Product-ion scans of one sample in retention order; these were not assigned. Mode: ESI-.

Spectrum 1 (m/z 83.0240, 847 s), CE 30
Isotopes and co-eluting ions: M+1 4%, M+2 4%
strong (>30%): 83.0240
weak (<5%): 56.9310 66.9579

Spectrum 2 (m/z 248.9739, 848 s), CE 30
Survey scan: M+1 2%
strong (>30%): 248.9739
medium (5-30%): 164.8980 170.9879

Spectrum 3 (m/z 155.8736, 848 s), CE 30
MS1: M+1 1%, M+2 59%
strong (>30%): 57.9745 85.0034 155.8739
medium (5-30%): 77.0054 80.9643 108.9898 113.9257
weak (<5%): 66.0087 96.9594

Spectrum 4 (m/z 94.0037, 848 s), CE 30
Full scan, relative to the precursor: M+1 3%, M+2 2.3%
strong (>30%): 94.0037
medium (5-30%): 51.9018 57.0861 62.0385 65.9969 66.0090 79.9562 88.9058

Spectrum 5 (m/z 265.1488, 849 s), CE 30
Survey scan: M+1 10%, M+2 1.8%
strong (>30%): 96.9591 265.1493
medium (5-30%): 164.8921 164.9033 180.8034

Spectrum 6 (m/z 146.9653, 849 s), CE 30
strong (>30%): 61.9872
weak (<5%): 57.9745

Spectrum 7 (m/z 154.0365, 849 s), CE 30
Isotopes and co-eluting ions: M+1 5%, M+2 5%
strong (>30%): 85.0033 87.9995 127.0256
medium (5-30%): 66.0085 96.9593 102.0299
weak (<5%): 75.0339

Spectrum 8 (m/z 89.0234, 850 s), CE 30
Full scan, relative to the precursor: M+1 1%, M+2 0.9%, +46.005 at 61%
strong (>30%): 89.0234
weak (<5%): 50.3539 52.5136 59.1292 68.5887

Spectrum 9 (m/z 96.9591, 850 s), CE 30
strong (>30%): 96.9591
medium (5-30%): 79.9562
weak (<5%): 92.6299

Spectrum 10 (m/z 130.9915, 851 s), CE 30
strong (>30%): 61.9872

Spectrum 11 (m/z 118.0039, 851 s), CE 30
strong (>30%): 66.0086
medium (5-30%): 100.9250 118.0041

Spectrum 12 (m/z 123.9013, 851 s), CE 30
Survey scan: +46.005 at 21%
strong (>30%): 123.9014
medium (5-30%): 96.0194 96.9588
weak (<5%): 50.9240 51.8972 53.0569 65.9972 79.9562 94.9798

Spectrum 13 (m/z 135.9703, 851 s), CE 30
strong (>30%): 109.9412
medium (5-30%): 65.0133 66.0086 135.9703
weak (<5%): 80.9640 87.9994 93.0199

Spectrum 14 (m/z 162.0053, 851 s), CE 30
strong (>30%): 66.0086 115.9199 118.0151
medium (5-30%): 61.9872 116.9202
weak (<5%): 118.9918 125.8987 127.8965

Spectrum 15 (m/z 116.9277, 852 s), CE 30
strong (>30%): 116.9277
medium (5-30%): 66.0086 99.9249
weak (<5%): 86.0912 90.0088 100.9250

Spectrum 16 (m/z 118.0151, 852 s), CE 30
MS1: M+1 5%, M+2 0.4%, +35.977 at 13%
strong (>30%): 66.0086 118.0152
medium (5-30%): 100.9250

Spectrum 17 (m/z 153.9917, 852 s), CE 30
strong (>30%): 85.0033 87.9994 127.0255 153.9919
medium (5-30%): 66.0084 96.9590
weak (<5%): 64.0945 69.0900 102.0298 103.9943

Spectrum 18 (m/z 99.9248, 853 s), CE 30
strong (>30%): 99.9249
weak (<5%): 53.1825 53.1853 58.4923 59.0993 64.1061 87.0539 95.6570

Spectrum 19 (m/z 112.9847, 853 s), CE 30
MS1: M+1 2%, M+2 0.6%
strong (>30%): 68.9946
weak (<5%): 95.9514 112.9848

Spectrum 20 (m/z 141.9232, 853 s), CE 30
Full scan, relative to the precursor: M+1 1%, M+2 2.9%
strong (>30%): 99.9249
medium (5-30%): 100.9251 109.9332 141.9234

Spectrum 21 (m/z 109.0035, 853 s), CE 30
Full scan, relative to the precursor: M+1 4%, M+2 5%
strong (>30%): 79.9122 81.9923 91.0829 109.0034

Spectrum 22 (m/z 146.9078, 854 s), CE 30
strong (>30%): 61.9872
weak (<5%): 57.9745

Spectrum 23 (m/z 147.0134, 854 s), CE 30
strong (>30%): 61.9872
weak (<5%): 57.9744

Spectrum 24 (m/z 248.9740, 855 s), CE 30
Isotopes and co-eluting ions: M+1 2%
strong (>30%): 248.9744
medium (5-30%): 160.2062 164.8393 164.8999 170.9874
weak (<5%): 53.0316 58.9005 70.0613 106.0615

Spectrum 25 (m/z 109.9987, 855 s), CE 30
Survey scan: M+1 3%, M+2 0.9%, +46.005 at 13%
strong (>30%): 109.9987
weak (<5%): 50.7175 53.1298 59.3812 63.3946 65.8217 75.8526 86.1142 99.9251

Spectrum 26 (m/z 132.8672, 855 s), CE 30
strong (>30%): 68.9946 115.9200 132.8672
medium (5-30%): 106.0036 112.9848
weak (<5%): 62.0905 98.9299 106.0400

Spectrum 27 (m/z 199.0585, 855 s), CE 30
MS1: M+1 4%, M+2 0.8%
strong (>30%): 61.9872
weak (<5%): 136.8627 164.8976 164.9450

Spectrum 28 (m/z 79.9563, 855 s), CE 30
strong (>30%): 79.9563

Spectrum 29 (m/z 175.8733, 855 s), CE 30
strong (>30%): 95.9158
weak (<5%): 79.9562 164.9066

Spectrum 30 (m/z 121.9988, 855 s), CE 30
strong (>30%): 61.9871 96.0193
medium (5-30%): 69.9634 75.9730 79.9558 118.9677

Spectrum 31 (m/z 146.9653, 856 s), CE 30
strong (>30%): 61.9872
weak (<5%): 57.9745

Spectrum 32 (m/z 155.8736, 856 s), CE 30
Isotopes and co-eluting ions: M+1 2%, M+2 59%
strong (>30%): 57.9745 85.0033 155.8740
medium (5-30%): 77.0054 80.9643 108.9896 113.9252
weak (<5%): 59.0262 93.0006

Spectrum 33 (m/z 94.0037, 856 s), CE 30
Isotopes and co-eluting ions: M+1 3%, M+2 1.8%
strong (>30%): 66.0086 79.9562 94.0038
medium (5-30%): 64.0053

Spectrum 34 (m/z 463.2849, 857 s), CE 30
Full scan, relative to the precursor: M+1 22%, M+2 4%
strong (>30%): 281.2496
medium (5-30%): 164.9050 310.2961 312.1671 342.1477 375.2703 463.2817

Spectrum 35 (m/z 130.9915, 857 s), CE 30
strong (>30%): 61.9872
weak (<5%): 130.9913

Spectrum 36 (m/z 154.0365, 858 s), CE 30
strong (>30%): 85.0033 87.9994 127.0255
medium (5-30%): 66.0085 96.9593 102.0299 154.0371
weak (<5%): 103.9939

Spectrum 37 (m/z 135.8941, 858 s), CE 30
strong (>30%): 109.9412
medium (5-30%): 65.0133 135.8940
weak (<5%): 66.0085 80.9639 87.9993 93.0196 109.0508

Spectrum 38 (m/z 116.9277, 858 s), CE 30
strong (>30%): 116.9277
medium (5-30%): 66.0086 99.9248
weak (<5%): 90.0087 100.9248

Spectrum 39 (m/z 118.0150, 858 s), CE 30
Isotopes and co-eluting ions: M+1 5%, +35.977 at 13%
strong (>30%): 66.0086 118.0151
medium (5-30%): 100.9246

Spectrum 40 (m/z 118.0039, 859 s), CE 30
strong (>30%): 66.0086
medium (5-30%): 100.9249 118.0041

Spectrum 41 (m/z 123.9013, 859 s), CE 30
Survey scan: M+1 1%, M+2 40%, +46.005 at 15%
strong (>30%): 123.9013
medium (5-30%): 94.9798 96.0193 96.9591
weak (<5%): 60.8937 65.9973 79.9564 104.8902

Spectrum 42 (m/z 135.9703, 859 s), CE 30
strong (>30%): 109.9411
medium (5-30%): 65.0135 66.0084 135.9703
weak (<5%): 80.9639 93.0195 109.0508

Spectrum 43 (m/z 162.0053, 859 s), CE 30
strong (>30%): 66.0086 115.9199 118.0152
medium (5-30%): 61.9872 116.9200
weak (<5%): 118.9917 125.8990

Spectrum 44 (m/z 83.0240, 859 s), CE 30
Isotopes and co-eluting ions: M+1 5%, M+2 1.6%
strong (>30%): 83.0240
medium (5-30%): 66.9580
weak (<5%): 54.9903 73.8991

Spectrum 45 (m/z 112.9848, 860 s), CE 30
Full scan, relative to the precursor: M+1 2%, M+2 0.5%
strong (>30%): 68.9946
weak (<5%): 95.9514 112.9850

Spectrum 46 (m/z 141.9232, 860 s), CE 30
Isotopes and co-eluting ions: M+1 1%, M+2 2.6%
strong (>30%): 99.9249
medium (5-30%): 100.9249 109.9331 141.9234

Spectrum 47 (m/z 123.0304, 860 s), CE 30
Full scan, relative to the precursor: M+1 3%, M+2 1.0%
strong (>30%): 96.0194
medium (5-30%): 84.7780 86.2807 91.4875 92.6244 92.6300 94.9884 99.1148
weak (<5%): 51.4549 53.6722 57.2347

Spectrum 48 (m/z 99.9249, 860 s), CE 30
strong (>30%): 99.9249
weak (<5%): 51.9130 55.4609 69.9957 97.8442

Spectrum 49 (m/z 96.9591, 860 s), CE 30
strong (>30%): 96.9592
medium (5-30%): 79.9562

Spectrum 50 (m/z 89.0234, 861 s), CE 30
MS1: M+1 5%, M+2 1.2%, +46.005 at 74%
strong (>30%): 89.0233
weak (<5%): 65.7278 65.7746

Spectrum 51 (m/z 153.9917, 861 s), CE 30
strong (>30%): 85.0033 87.9993 127.0253 153.9918
medium (5-30%): 96.9592
weak (<5%): 80.9644

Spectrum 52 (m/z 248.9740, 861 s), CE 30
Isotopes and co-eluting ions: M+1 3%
strong (>30%): 248.9745
medium (5-30%): 52.0041 164.9030 170.9879 180.1196 197.9298

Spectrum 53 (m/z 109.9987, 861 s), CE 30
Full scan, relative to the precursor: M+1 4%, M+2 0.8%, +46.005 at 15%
strong (>30%): 109.9988
medium (5-30%): 99.9251
weak (<5%): 66.0086

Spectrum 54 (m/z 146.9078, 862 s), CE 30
strong (>30%): 61.9872
weak (<5%): 57.9745

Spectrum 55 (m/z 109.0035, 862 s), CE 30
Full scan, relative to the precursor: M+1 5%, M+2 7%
strong (>30%): 66.0084 81.9923 99.9245

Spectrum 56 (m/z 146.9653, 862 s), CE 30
strong (>30%): 61.9872

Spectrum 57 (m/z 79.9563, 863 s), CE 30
strong (>30%): 79.9563

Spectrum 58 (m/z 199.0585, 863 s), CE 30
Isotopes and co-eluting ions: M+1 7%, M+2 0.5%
strong (>30%): 61.9872
weak (<5%): 162.1899 164.9019 164.9503

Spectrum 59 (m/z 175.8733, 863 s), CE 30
strong (>30%): 95.9158
weak (<5%): 79.9562 96.9151 164.8987

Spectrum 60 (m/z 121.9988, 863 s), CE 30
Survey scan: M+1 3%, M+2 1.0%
strong (>30%): 61.9872 96.0193
medium (5-30%): 70.0464 79.8793

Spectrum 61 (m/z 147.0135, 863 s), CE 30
strong (>30%): 61.9872
weak (<5%): 57.9745

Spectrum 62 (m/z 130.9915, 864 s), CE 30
strong (>30%): 61.9872

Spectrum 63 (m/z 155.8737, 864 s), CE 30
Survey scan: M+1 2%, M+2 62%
strong (>30%): 57.9745 85.0033 155.8737
medium (5-30%): 77.0055 80.9642 108.9897 113.9253
weak (<5%): 61.9953 66.0083 79.9561 93.0004 96.9590 146.0195

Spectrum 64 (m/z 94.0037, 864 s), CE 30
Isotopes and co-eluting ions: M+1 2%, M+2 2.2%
strong (>30%): 94.0037
medium (5-30%): 60.8657 61.4748 67.0006 77.6693 80.0007 88.4451

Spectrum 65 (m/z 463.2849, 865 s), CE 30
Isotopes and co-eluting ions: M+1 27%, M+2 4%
strong (>30%): 281.2502
medium (5-30%): 78.9579 82.9238 103.9600 164.9015 200.9225 282.2520 380.2106 431.9751 463.2836

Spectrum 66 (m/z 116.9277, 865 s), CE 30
strong (>30%): 116.9278
medium (5-30%): 66.0087 99.9249
weak (<5%): 90.0087 91.8581 100.9250

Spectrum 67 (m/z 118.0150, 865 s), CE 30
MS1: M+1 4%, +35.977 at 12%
strong (>30%): 66.0086 118.0152
medium (5-30%): 100.9252

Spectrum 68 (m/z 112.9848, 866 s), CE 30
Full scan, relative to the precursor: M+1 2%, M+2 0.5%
strong (>30%): 68.9946
weak (<5%): 95.9513 112.9847

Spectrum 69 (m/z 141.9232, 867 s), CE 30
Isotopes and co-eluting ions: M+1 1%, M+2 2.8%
strong (>30%): 99.9249
medium (5-30%): 100.9251 109.9331 141.9235

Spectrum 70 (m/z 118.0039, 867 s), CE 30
strong (>30%): 66.0086
medium (5-30%): 100.9250 118.0040

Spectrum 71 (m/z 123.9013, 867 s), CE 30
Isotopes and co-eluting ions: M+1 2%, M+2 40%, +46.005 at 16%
strong (>30%): 123.9013
medium (5-30%): 79.9563 94.9799 96.0194 96.9592
weak (<5%): 50.0064 65.9974 79.9269 115.8793

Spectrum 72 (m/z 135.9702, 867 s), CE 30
strong (>30%): 109.9412
medium (5-30%): 135.9705
weak (<5%): 65.0132 65.9972 66.0085 80.9640 87.9994 93.0196 109.0511

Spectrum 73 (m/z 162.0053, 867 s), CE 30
strong (>30%): 66.0086 115.9199 118.0152
medium (5-30%): 61.9872 116.9203
weak (<5%): 118.9920 125.8991 127.8968

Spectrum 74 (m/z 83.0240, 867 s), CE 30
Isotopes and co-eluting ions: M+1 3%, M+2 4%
strong (>30%): 83.0240
medium (5-30%): 66.9580

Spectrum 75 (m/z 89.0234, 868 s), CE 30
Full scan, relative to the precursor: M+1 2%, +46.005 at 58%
strong (>30%): 89.0233
medium (5-30%): 65.7088
weak (<5%): 65.1912 67.0502

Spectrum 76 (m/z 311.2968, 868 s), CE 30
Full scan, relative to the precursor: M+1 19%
strong (>30%): 183.0126 311.2970
medium (5-30%): 90.9313 133.1284 150.8232 164.1286 164.9028 266.8194 279.8543

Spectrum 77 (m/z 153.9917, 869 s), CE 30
strong (>30%): 85.0033 87.9993 127.0255 153.9917
weak (<5%): 66.0085 89.0026

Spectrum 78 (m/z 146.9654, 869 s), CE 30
strong (>30%): 61.9872
weak (<5%): 57.9744

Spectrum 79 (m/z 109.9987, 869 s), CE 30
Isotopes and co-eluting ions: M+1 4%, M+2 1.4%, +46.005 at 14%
strong (>30%): 109.9987
weak (<5%): 50.0997 54.1492 56.5455 66.0087 84.4518 94.2736 99.9252

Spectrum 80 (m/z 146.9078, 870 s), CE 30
strong (>30%): 61.9871
weak (<5%): 57.9745

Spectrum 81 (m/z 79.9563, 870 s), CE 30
strong (>30%): 79.9563

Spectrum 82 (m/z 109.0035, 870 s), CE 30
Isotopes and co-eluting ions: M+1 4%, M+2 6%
strong (>30%): 66.0084 81.9923 95.9169 109.0034

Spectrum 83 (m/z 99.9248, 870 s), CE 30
strong (>30%): 99.9248
weak (<5%): 56.3399 58.1735 59.4478 78.7772 83.1182

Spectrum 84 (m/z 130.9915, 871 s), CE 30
strong (>30%): 61.9872

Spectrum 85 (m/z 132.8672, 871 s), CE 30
strong (>30%): 68.9946 115.9198 132.8672
medium (5-30%): 112.9846
weak (<5%): 61.9873 65.0138 71.0121 105.0196 106.0037 115.0033 116.0094 130.8345

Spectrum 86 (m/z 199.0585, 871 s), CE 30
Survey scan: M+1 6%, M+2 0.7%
strong (>30%): 61.9872
weak (<5%): 53.2102 87.4424 121.4116 136.8018 148.6304 164.9043 182.2908

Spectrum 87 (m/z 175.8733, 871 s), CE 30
strong (>30%): 95.9158
weak (<5%): 68.8790 79.9560 152.8824 164.8963 164.9510

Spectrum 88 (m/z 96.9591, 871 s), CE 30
strong (>30%): 96.9591
weak (<5%): 64.7638 77.5956 79.9562 83.2654 91.7535

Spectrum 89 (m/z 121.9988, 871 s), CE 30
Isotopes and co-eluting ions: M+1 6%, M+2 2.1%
strong (>30%): 61.9872 96.0193
medium (5-30%): 53.0450 68.8951 90.0603

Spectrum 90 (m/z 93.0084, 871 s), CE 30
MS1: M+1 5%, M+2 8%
strong (>30%): 65.9974 93.0084
medium (5-30%): 65.0134
weak (<5%): 75.0376 82.9726

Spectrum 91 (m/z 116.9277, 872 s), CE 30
strong (>30%): 116.9277
medium (5-30%): 66.0086 99.9248
weak (<5%): 90.0086 100.9250

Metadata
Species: Homo sapiens
Instrument: Thermo Q Exactive Orbitrap
Preparation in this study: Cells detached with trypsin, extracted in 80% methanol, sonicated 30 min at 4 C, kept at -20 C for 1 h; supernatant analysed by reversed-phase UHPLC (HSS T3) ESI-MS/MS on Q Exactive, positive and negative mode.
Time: 24 h
Material: cultured cells
Treatment: normoxia (control)
Strain: T24 bladder cancer cell line
Method: negative mode, reversed phase
Title: Multilevel Plasticity and Altered Glycosylation Drive Aggressiveness in Hypoxic and Glucose-Deprived Bladder Cancer Cells
